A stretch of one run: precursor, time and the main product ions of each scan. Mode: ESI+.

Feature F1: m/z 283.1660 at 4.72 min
177.0889	100
178.0906	11
207.0991	21
208.1021	2
253.1386	3

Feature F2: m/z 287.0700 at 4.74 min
56.9550	6
59.9975	10
96.1308	8
98.9564	8
123.0450	31
133.0914	7
135.9109	6
138.1294	12
139.0405	100
147.0430	10
151.0422	8
158.0200	6
163.0719	38
164.0844	8
165.0579	23
165.9090	7
167.0465	8
177.0842	7
177.1079	7
189.0509	6
205.0534	7
206.0536	6
206.9357	7
214.1034	8
231.8961	7
244.2523	6
247.0405	9
247.8791	6
249.0490	20
249.0607	7
249.1428	8
269.0882	8

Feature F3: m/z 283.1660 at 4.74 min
177.0894	100
178.0919	11
207.0995	27
208.1047	2
225.1042	2
243.1170	3
253.1431	5

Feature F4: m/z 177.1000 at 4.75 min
56.9621	9
56.9677	4
57.9357	3
69.0449	15
81.0705	3
88.0219	4
93.0704	6
93.9757	10
94.0404	6
96.9395	5
97.9666	7
97.9902	5
97.9976	8
98.9618	100
105.0243	4
106.9653	4
109.9717	7
111.0415	5
116.0680	4
118.0864	23
119.0510	5
121.1007	6
123.0728	5
131.0879	12
133.1070	6
135.0663	5
135.0802	7
137.9655	12
138.9705	4
139.0015	6
139.9806	7
139.9912	8
144.0606	4
149.0238	15
150.0747	3

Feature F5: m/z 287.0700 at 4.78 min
63.0031	5
72.0469	8
98.9837	10
107.0853	9
119.0492	6
123.0354	6
123.0456	32
123.1181	6
138.0553	7
139.0404	100
147.1263	6
157.9624	6
163.0459	12
165.0488	9
167.0350	9
168.0278	6
169.0532	8
177.0872	8
190.0610	6
201.0948	6
205.0405	9
205.9821	6
206.1135	5
224.9681	8
233.0997	7
245.0555	6
247.0378	9
247.1539	5
247.1832	5
248.9648	9
249.0527	47
249.0844	6
250.0535	10
253.1531	18
256.0600	11
271.0588	7

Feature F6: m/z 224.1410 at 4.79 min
58.0653	3
60.0805	3
79.0538	7
91.0569	2
93.0708	28
97.9687	7
101.9497	26
119.0477	6
121.0648	29
122.0708	3
137.9641	4
138.9739	4
141.9355	2
141.9604	4
142.9782	4
165.0550	100
166.0568	6
182.9612	3

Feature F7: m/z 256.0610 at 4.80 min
165.9787	4
167.9930	2
194.0099	100
194.0497	2
195.0124	12
196.0062	10

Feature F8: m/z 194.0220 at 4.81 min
72.9377	8
110.0722	7
113.9643	23
135.0443	13
136.0221	11
138.0667	100
139.0691	9
165.9791	26
167.9740	4

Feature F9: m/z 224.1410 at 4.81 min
58.0631	3
60.0804	2
79.0556	10
93.0708	40
97.9689	9
101.9505	23
119.0486	3
121.0654	35
122.0671	4
137.9639	3
138.9688	3
141.9341	3
141.9655	3
142.9769	4
165.0552	100
166.0560	12
167.0577	3
167.0869	2

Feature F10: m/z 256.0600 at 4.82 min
136.9308	8
165.9777	4
194.0101	100
195.0125	11
196.0072	10

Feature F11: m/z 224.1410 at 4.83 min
58.0650	3
79.0551	6
80.0575	3
91.0554	3
93.0702	36
94.0710	2
97.9686	7
100.1122	3
101.9508	25
113.9629	3
119.0481	3
121.0655	28
137.9641	4
138.9717	2
141.9340	3
141.9581	6
142.9794	2
165.0552	100
166.0594	11
182.9643	3

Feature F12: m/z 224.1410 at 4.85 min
58.0657	2
79.0534	5
91.0561	3
93.0705	36
94.0727	3
97.1016	2
97.9705	7
100.1133	4
101.9503	25
119.0516	5
121.0650	31
122.0693	3
137.9638	3
138.9685	2
141.9357	2
141.9565	3
165.0555	100
166.0512	2
166.0610	7

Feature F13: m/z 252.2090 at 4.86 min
83.0855	5
100.1136	7
107.0861	6
124.1109	16
125.0953	3
152.1078	100
153.1106	9
169.9066	5
170.1203	7
193.0838	5
194.0100	37
224.2004	8

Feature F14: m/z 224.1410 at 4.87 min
58.0648	3
79.0554	9
91.0554	3
93.0706	27
94.0745	5
97.9688	8
99.9702	2
101.9503	28
103.0569	2
119.0515	3
121.0654	43
122.0693	4
137.9636	3
138.9762	2
141.9600	5
142.9753	2
165.0555	100
166.0593	11

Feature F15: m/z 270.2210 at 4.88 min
83.0887	3
85.0314	2
88.0183	4
88.0277	4
97.0280	2
98.0983	5
100.1123	10
124.1105	12
151.0400	2
152.1078	100
153.0920	4
153.1127	6
155.0282	3
159.0782	3
159.1197	2
170.1168	13
200.1083	2
224.2055	8
228.2306	3
240.1093	3
252.1954	36
252.2167	3
253.1078	2
253.2043	6

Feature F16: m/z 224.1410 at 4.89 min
58.0651	8
60.0809	3
79.0538	9
91.0548	3
93.0709	31
94.0731	3
97.9696	7
100.1106	2
101.9502	29
119.0460	3
121.0652	34
122.0703	4
127.0770	4
137.9653	4
138.9709	2
141.9582	5
142.9801	3
165.0549	100
166.0584	10
182.9612	4

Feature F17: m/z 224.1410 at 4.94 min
58.0654	2
60.0808	2
79.0565	5
93.0701	29
97.9691	6
101.9505	19
119.0506	6
121.0657	24
122.0671	5
141.9599	2
163.0760	2
165.0556	100
166.0582	9

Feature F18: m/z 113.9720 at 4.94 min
58.0651	30
71.8962	39
71.9537	46
72.9394	100
74.0922	44
74.1000	66
74.9867	24
77.0406	62
83.9957	58
90.0347	34
91.9997	53
98.9613	47

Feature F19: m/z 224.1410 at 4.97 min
58.0647	5
60.0810	3
77.0361	3
79.0551	6
93.0702	44
94.0719	2
97.9676	5
101.9508	23
119.0503	5
121.0648	33
122.0686	4
137.9634	3
138.9719	3
141.9369	2
141.9610	2
142.9777	2
165.0553	100
166.0583	10
181.9700	2
182.9667	4

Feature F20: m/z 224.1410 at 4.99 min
58.0645	5
79.0549	7
93.0697	25
94.0733	5
97.9692	6
101.9501	22
119.0497	4
121.0640	27
122.0709	3
137.9628	2
138.9695	3
141.9370	3
141.9589	5
142.9778	4
165.0547	100
166.0585	10
182.9628	5

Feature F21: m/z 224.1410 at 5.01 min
60.0811	2
79.0532	5
93.0704	32
97.9696	8
99.9692	3
101.9509	20
119.0501	4
121.0659	33
122.0664	3
141.9614	2
142.9756	4
165.0547	100
166.0593	13
182.9652	4

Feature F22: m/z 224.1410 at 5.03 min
58.0665	2
60.0803	6
79.0542	9
91.0566	3
93.0705	37
94.0731	4
97.9689	6
101.9504	29
119.0505	5
121.0662	27
122.0659	3
138.9748	3
141.9606	3
165.0555	100
166.0580	10
182.9617	3

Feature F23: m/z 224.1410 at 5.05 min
58.0667	4
60.0811	4
79.0550	10
91.0556	2
93.0705	31
94.0749	2
97.9686	8
101.9509	22
119.0475	3
121.0650	28
138.9707	2
141.9349	2
141.9612	3
142.9764	2
165.0548	100
166.0592	9
182.9636	3
207.0424	3

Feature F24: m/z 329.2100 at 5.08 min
96.0921	44
106.0741	39
109.1032	59
119.0838	50
123.0415	50
139.0370	81
141.9646	56
152.0251	75
165.0037	50
183.1134	46
190.1107	61
199.1369	50
208.9763	86
209.9888	94
210.0716	50
213.1245	66
214.0602	40
219.0831	43
224.0697	50
228.2043	44
229.1443	61
231.8575	100
248.0507	42
249.8765	68
250.8806	44
252.0437	55
257.0487	51
269.1540	53
270.0523	52
274.1620	57
277.2213	49
287.0976	50
287.2057	76
290.0065	65
301.1425	44
312.1375	97

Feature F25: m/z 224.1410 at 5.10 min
58.0666	4
79.0557	6
91.0535	3
93.0697	35
94.0740	2
97.9681	7
101.9506	20
119.0504	5
121.0656	31
122.0670	3
137.9689	3
141.9365	5
142.9790	4
149.0215	3
165.0546	100
166.0574	11
182.9609	5

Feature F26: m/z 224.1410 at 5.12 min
79.0547	8
91.0557	3
93.0705	29
94.0717	4
97.9705	4
101.9500	21
103.0563	2
119.0477	4
121.0655	27
122.0690	4
137.9643	5
138.9753	3
141.9584	4
142.9762	3
165.0550	100
166.0586	10
182.9632	4

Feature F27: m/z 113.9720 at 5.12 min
58.0664	35
69.0355	33
75.0342	46
77.0400	100
83.0590	39
89.0378	32
91.0582	37
96.0107	39

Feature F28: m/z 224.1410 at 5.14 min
58.0645	4
79.0547	8
91.0519	3
93.0707	30
94.0737	6
97.9685	5
101.9498	26
119.0485	3
121.0654	31
122.0654	2
137.9628	2
141.9348	3
141.9599	2
142.9751	3
165.0545	100
166.0589	11
182.9657	2
183.0438	2

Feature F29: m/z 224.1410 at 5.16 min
58.0654	2
60.0814	4
79.0545	9
91.0530	3
93.0704	35
94.0743	4
97.9703	7
101.9504	20
119.0493	6
121.0644	29
122.0685	5
137.9635	4
138.9743	3
141.9586	3
165.0548	100
166.0576	9
167.0593	2
182.9621	3
187.1334	4

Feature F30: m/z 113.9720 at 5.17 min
58.0662	48
59.0631	11
59.0723	72
70.9924	31
72.0812	20
72.9390	19
73.0491	16
73.9368	25
74.0965	20
77.0379	74
79.0529	13
81.0483	13
81.9965	100
89.0424	20
95.0480	11
96.0806	11
98.9809	23

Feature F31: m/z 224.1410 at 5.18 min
58.0653	6
60.0819	3
79.0544	8
91.0540	5
93.0702	32
95.0859	3
97.9680	7
101.9515	15
119.0497	5
121.0651	31
122.0672	4
137.9630	6
141.9609	3
165.0556	100
166.0590	14
182.9618	2
187.1305	14

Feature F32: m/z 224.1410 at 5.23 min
58.0653	3
60.0801	3
79.0550	7
91.0551	5
93.0699	33
94.0751	2
97.9707	5
99.9699	2
101.9503	25
119.0468	2
121.0657	31
122.0687	3
137.9649	4
138.9711	2
141.9352	4
141.9593	4
142.9789	3
165.0552	100
166.0587	14
182.9659	3
187.1325	4

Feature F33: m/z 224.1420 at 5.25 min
58.0655	2
60.0804	4
79.0546	8
81.0690	2
91.0543	2
93.0709	34
94.0732	2
95.0852	3
97.9668	6
101.9500	28
119.0477	4
120.0512	2
121.0663	35
137.9637	5
142.9789	3
159.9973	3
165.0554	100
166.0588	10
167.0645	3
182.9633	4

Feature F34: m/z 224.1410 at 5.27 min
60.0811	3
79.0544	8
93.0701	27
95.0863	4
97.9691	5
99.9686	2
101.9508	20
121.0655	34
138.9715	3
141.9348	2
165.0550	100
166.0514	2
166.0629	8
182.9614	2

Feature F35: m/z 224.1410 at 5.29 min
58.0650	5
67.0524	2
79.0551	8
91.0555	2
93.0703	29
95.0849	4
97.9685	4
101.9505	30
119.0491	2
121.0652	34
122.0695	4
138.9697	2
141.9360	3
142.9757	4
165.0553	100
166.0560	9
182.9618	2

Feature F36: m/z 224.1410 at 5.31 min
58.0660	3
60.0815	2
79.0535	10
81.0719	4
91.0537	3
93.0702	35
94.0745	3
95.0869	3
97.9700	6
101.9500	24
119.0508	6
121.0651	24
122.0683	3
137.9643	4
138.9727	2
141.9398	2
141.9589	3
142.9784	5
165.0555	100
166.0555	10
182.9630	4

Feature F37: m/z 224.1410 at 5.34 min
58.0650	5
60.0797	2
79.0547	11
91.0558	2
93.0703	29
94.0719	2
95.0818	3
97.9691	3
101.9504	21
119.0528	5
121.0646	31
122.0703	3
137.9642	3
138.9691	3
141.9594	2
142.9768	3
165.0552	100
166.0581	10

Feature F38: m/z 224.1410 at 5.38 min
58.0641	2
60.0810	3
79.0549	12
81.0703	2
91.0571	3
93.0698	29
97.9681	7
99.9681	3
101.9502	22
119.0502	4
121.0650	35
122.0666	2
137.9678	2
138.9686	3
141.9352	2
141.9592	3
142.9342	2
142.9772	6
165.0550	100
166.0575	10
175.1487	3
182.9593	4
207.0325	11
208.0390	5
209.0015	2
209.0300	3

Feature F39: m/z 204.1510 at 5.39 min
83.0839	10
84.9587	100
91.0550	5
97.9429	5
98.9652	9
105.0335	5
113.9647	8
115.9653	12
116.9546	6
119.0572	4
119.0865	7
120.9550	6
121.0436	24
122.0602	53
122.9460	18
122.9700	19
124.9633	32
125.9875	22
126.0546	6
133.0640	5
133.1031	8
145.0283	9
149.0625	32
164.1615	8
164.8919	6
165.1104	5
165.9906	13
167.0936	5
185.0832	8
187.1442	4
190.0989	10
191.1735	6
193.1316	5

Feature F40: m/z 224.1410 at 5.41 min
58.0643	3
79.0549	6
91.0525	2
93.0700	31
97.9700	6
99.9688	2
101.9503	23
119.0527	4
121.0652	22
122.0665	3
138.9699	4
141.9604	3
142.9779	3
165.0555	100
166.0581	10
182.9607	2
207.0330	14
209.0324	3

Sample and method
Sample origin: Camellia sinensis
Material: green tea
Dataset: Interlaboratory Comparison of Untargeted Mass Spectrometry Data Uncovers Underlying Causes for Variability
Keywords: natural products, green tea, comparison
